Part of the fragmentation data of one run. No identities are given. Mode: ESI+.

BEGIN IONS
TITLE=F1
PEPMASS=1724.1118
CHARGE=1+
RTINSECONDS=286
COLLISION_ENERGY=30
71.0856 19
79.0544 7
79.1677 4
81.0700 23
83.0854 13
83.9616 3
85.1013 14
86.5256 3
91.0543 14
91.0618 3
93.0253 4
93.0699 7
95.0854 23
97.1011 7
100.0034 3
105.0698 7
109.1012 16
119.0857 5
120.5831 3
123.1168 5
128.8011 4
131.0859 4
153.1276 5
244.0407 4
304.1952 8
341.3045 23
577.5187 100
627.5354 72
651.5342 78
652.5368 76
838.9445 4
1018.6495 4
END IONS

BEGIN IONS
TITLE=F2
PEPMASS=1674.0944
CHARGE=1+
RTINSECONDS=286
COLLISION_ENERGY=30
70.3670 3
71.0858 15
79.0544 6
81.0700 15
83.0855 11
83.4562 3
85.1015 10
91.0544 12
93.0701 12
94.9609 3
95.0856 23
97.1015 6
106.3848 4
107.0859 4
109.1013 7
117.0701 6
119.0863 4
129.0697 4
143.0860 3
183.2518 3
304.1871 7
304.2272 14
313.9942 3
577.5197 100
651.5346 81
652.5373 84
713.3417 6
END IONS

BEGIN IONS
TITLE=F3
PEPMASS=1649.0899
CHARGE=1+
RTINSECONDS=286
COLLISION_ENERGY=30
83.4256 6
90.8553 6
138.0923 6
304.2106 33
383.5621 7
627.5338 100
710.3706 11
1139.8457 7
1432.5522 8
END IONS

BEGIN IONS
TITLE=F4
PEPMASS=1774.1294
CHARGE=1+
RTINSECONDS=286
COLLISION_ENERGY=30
71.0858 14
79.0544 13
81.0701 21
83.0856 8
85.1014 12
91.0544 21
91.6077 2
93.0701 10
95.0856 27
97.1013 8
105.0703 14
107.0857 4
109.1014 11
117.0700 3
119.0856 14
121.1015 4
123.1170 3
129.0695 3
131.0858 3
133.1010 9
145.1012 2
203.1794 10
222.5157 2
267.2688 2
286.9898 3
304.2112 13
341.3048 60
342.3090 20
360.9218 2
395.3144 3
627.5350 100
628.5383 81
713.6172 4
894.8631 2
1586.4756 2
1609.0674 3
END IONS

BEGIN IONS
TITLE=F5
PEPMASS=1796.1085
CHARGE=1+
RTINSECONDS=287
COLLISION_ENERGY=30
95.0854 2
203.0532 5
265.0079 3
283.0192 100
304.2305 3
341.3030 6
627.5307 7
649.5142 25
909.5454 73
END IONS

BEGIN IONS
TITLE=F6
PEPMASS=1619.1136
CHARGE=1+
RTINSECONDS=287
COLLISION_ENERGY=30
83.7956 3
86.0964 6
177.5906 3
184.0736 100
185.0773 4
304.2093 20
713.5286 4
732.5562 11
733.5579 12
962.2654 3
END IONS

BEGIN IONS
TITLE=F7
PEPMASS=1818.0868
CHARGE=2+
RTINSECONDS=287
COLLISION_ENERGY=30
103.4995 3
238.6035 2
268.9795 4
283.0194 3
286.9901 81
304.1959 8
304.2375 3
485.2064 2
628.3513 2
647.2632 2
909.5386 3
931.3135 2
931.5282 100
2642.1028 3
END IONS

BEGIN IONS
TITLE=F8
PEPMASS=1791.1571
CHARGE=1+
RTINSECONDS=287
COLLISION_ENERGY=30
71.0856 9
79.0542 4
81.0699 8
83.0854 3
85.1011 7
91.0543 7
93.0699 3
95.0856 12
105.0699 6
109.1011 7
117.0693 2
119.0853 7
133.1007 3
135.1168 2
203.1776 3
286.9911 2
304.2059 7
341.3051 35
342.3080 9
627.4127 2
627.5337 100
628.5377 67
END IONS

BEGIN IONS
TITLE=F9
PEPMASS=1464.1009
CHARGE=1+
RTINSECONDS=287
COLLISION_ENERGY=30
86.0966 10
124.9998 6
184.0734 100
304.2174 4
732.5552 18
1464.0868 6
END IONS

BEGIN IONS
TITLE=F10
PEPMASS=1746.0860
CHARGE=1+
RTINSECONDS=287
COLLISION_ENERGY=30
75.6040 6
80.8441 6
102.7354 7
143.2473 6
184.0731 58
207.9987 11
283.0197 100
304.1853 10
304.2215 31
341.3083 9
343.9006 6
649.5085 11
859.5324 11
909.5400 41
974.9153 7
1113.5848 7
1229.0103 8
END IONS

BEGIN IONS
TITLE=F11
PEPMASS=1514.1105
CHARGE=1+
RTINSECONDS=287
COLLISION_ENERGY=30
86.0965 10
124.9997 5
184.0735 100
304.2074 3
627.5330 6
732.5541 10
782.5693 11
1514.1106 6
END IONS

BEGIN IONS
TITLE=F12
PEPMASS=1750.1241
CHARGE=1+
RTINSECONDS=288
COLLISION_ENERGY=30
79.0542 5
81.0700 23
83.0856 18
85.1012 6
87.0856 5
95.0855 32
97.1015 8
109.1013 12
116.9251 6
121.1013 10
133.1013 8
135.1174 6
152.8700 5
168.5726 5
200.5265 4
265.2518 6
280.3021 5
304.1975 26
339.2937 6
341.3044 37
342.3069 9
560.0273 6
568.2906 5
603.4324 6
603.5352 100
604.5372 63
627.5343 76
628.5399 54
651.1616 5
697.0832 5
957.5347 6
994.5398 6
END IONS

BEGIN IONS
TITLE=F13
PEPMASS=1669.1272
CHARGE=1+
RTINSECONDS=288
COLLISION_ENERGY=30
86.0965 8
124.9998 6
184.0734 100
304.2092 3
782.5681 18
END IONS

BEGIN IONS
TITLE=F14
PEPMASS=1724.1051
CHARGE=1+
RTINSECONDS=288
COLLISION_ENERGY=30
79.0546 8
91.0543 10
95.0854 19
109.1010 7
118.2214 6
119.0847 6
126.8677 5
139.9491 6
304.1877 11
304.2289 16
341.3028 7
577.5184 53
627.5362 31
651.5334 100
652.5402 72
968.0127 7
1051.4274 6
1491.5596 6
END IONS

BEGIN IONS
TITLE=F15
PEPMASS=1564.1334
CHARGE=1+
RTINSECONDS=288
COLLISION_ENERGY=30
86.0965 11
125.0000 6
184.0735 100
185.0770 5
782.5695 8
783.5731 7
END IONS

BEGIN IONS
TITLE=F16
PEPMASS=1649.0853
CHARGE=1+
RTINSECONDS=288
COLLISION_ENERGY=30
81.0698 7
83.0855 3
95.0856 7
109.1013 3
265.2528 2
304.1986 11
352.2860 2
577.5196 100
713.3963 3
END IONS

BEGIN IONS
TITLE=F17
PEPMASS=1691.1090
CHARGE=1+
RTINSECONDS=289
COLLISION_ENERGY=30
75.1755 5
86.0964 25
134.0065 5
146.9819 50
148.5704 5
184.0721 5
251.3990 4
304.2029 19
313.2740 6
357.4676 5
484.8727 5
594.5953 6
621.4885 61
622.4886 43
632.3263 5
745.4825 46
746.4755 25
804.5535 100
805.5562 82
1088.3601 5
END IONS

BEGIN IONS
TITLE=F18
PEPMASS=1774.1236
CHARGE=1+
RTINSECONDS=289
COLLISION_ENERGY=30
71.0857 14
79.0543 10
81.0700 19
83.0856 7
85.1013 12
91.0544 18
93.0701 10
95.0856 25
97.0649 2
97.1013 8
105.0701 11
107.0858 6
109.1014 11
111.1173 3
117.0699 5
119.0857 13
121.1015 5
123.1170 5
129.0700 3
131.0853 6
133.1012 8
135.1168 3
137.1326 2
143.0858 2
145.1019 3
147.1165 4
157.1012 3
171.1164 3
203.1798 9
267.2677 3
269.2272 4
341.3052 64
342.3087 18
395.3151 3
627.5350 100
628.5381 72
END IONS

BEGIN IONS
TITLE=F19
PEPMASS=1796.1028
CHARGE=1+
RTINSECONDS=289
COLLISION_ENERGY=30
71.0856 2
81.0699 2
91.0544 2
95.0854 2
203.0529 4
265.0068 4
283.0191 100
284.0231 8
341.3049 6
627.5305 3
628.5357 4
649.5166 16
650.5198 12
909.5472 39
910.5505 37
END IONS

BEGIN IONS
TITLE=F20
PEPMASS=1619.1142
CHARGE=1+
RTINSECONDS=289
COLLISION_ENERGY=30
86.0967 8
125.0003 4
184.0735 100
185.0777 4
256.1598 2
304.1929 5
304.2332 3
592.1183 2
712.0728 2
732.5570 15
733.5544 12
END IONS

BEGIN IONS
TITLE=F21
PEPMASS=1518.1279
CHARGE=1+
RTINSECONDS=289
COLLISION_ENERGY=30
86.0966 15
124.9999 7
184.0735 100
185.0771 27
186.0784 15
304.2271 8
733.5672 2
734.5543 4
735.5654 3
784.5746 7
785.5803 2
1518.1115 9
END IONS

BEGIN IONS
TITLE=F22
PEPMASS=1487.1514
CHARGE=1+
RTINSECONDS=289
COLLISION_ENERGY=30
86.0966 8
125.0001 6
184.0734 100
304.1992 5
705.5922 7
782.5697 11
1487.1376 6
END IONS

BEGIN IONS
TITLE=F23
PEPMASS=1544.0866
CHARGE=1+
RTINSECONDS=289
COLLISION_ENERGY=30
86.0965 6
125.0004 3
184.0734 100
304.2010 7
710.3824 3
782.5707 20
END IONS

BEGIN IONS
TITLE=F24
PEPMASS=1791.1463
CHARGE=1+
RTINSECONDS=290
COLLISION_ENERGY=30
71.0858 4
79.0545 4
81.0701 14
85.1012 5
91.0543 11
93.0700 5
95.0856 15
97.1014 3
97.1356 3
100.2058 2
105.0697 3
109.1009 4
119.0858 9
119.5452 3
119.6576 3
123.1172 3
128.2052 2
130.0489 2
133.1020 3
203.1801 4
218.5285 3
228.2022 2
269.2264 3
304.1973 12
341.3063 41
342.3090 12
627.5349 100
628.5390 77
1104.3379 3
END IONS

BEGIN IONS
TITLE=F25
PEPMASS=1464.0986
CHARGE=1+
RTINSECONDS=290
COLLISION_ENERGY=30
86.0963 10
124.9997 4
184.0734 100
304.2250 5
732.5549 23
1464.0953 8
END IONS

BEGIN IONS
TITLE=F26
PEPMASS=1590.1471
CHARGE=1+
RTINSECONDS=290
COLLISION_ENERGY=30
86.0966 12
124.9996 6
184.0736 100
304.2129 5
782.5728 9
808.5885 9
END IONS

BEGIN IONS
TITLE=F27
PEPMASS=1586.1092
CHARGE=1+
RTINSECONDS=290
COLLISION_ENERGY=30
71.0731 3
81.0703 2
85.1013 2
86.0964 28
89.3915 2
95.0856 3
139.1591 2
146.9819 34
304.2119 10
313.2723 2
345.1042 2
434.6671 2
599.5068 3
621.4861 68
680.7728 2
710.3676 3
745.4783 35
804.5518 100
1057.4572 2
1586.1067 10
END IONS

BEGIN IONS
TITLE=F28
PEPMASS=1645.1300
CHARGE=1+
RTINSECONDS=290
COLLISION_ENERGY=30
86.0967 8
92.4505 4
96.3159 4
98.8125 4
184.0734 100
207.1001 4
304.2100 30
345.2053 5
450.4570 5
713.4578 5
782.5680 15
END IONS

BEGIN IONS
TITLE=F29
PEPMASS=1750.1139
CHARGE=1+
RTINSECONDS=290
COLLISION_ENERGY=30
81.0701 10
89.1885 7
95.0857 11
100.0744 7
100.2023 7
101.6040 8
106.5760 8
304.2188 40
341.3058 32
547.2018 7
603.5354 100
627.5337 87
900.5487 8
END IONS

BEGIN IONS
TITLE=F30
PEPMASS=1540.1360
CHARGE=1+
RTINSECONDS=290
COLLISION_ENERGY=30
86.0964 13
125.0000 6
184.0735 100
185.0775 6
304.2065 4
758.5701 5
759.5740 5
782.5731 5
783.5718 4
END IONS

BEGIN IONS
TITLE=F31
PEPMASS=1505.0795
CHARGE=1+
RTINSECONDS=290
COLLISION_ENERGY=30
86.0965 8
124.9997 3
184.0735 100
304.2165 6
710.3713 2
782.5719 15
783.5695 9
END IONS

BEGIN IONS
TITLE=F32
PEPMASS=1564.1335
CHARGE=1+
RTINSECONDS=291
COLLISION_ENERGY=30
86.0965 11
124.9999 5
184.0734 100
782.5693 24
1564.1320 5
END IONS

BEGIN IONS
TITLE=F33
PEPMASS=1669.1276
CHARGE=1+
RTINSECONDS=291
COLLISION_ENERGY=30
86.0965 9
125.0000 5
184.0735 100
185.0770 6
782.5690 10
783.5735 10
END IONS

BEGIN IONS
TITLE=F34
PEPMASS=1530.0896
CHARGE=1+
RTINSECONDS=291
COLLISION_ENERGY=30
86.0963 8
124.9999 2
184.0735 100
304.1884 3
304.2288 3
782.5692 19
END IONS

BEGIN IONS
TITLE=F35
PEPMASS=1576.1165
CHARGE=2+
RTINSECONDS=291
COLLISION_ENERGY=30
71.0728 7
72.0807 3
86.0966 40
104.1070 3
124.9996 10
146.9819 7
181.0270 3
184.0737 100
185.0772 4
198.0894 17
304.2201 8
313.2718 3
478.3272 13
526.3268 22
527.3293 8
555.0970 2
599.5040 3
621.4829 11
622.4885 4
745.4758 10
746.4654 2
782.5610 10
804.5491 21
805.5479 10
1185.3339 2
1576.1008 20
1821.2916 2
END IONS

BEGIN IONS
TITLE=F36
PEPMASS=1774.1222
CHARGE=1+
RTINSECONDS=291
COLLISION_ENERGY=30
71.0857 10
79.0543 5
81.0702 15
83.0854 5
85.1014 10
87.4167 3
91.0540 18
93.0699 6
95.0855 20
97.1012 9
105.0700 10
107.0860 3
109.1015 5
112.8988 2
116.5674 3
119.0855 10
121.1011 3
123.1157 3
133.1010 5
135.1163 2
143.4025 3
147.1170 3
155.0096 3
203.1806 10
304.2050 17
341.3052 59
342.3078 17
395.3127 3
627.5354 100
628.3333 3
628.5396 78
652.0197 3
713.4311 4
END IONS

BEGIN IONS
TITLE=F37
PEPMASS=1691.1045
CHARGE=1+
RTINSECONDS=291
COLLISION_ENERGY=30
86.0965 23
89.3910 3
95.0855 3
146.9819 39
184.0737 5
304.2128 8
313.2744 5
489.2376 2
599.5018 5
621.4855 66
713.4223 2
745.4794 35
804.5509 100
END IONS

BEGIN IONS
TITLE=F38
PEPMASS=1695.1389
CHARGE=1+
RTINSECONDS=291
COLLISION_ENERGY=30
86.0963 9
124.9996 3
146.9817 2
184.0735 100
304.2130 11
782.5669 16
808.5863 6
END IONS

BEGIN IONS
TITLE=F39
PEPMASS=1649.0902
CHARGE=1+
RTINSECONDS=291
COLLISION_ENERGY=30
85.1008 13
85.5021 16
94.2504 13
100.2067 13
123.5828 13
131.0544 14
146.9814 19
184.0729 17
304.1876 23
304.2286 42
506.3969 14
577.5204 100
578.5203 89
621.4794 60
710.4037 18
769.7106 16
804.5456 72
850.0468 17
END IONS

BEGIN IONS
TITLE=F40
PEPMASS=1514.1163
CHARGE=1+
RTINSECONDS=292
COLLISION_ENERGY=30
86.0965 9
124.9999 4
184.0734 100
732.5541 13
782.5693 13
1514.1167 7
END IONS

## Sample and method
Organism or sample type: Homo sapiens
MS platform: Thermo Q Exactive HF hybrid Orbitrap
Time: 12 days
Method: reversed phase C18, positive mode
Mass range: highmz
Genotype: wild type
Material: iPSC-derived cardiomyocytes
Treatment: fatty acid supplementation
Title: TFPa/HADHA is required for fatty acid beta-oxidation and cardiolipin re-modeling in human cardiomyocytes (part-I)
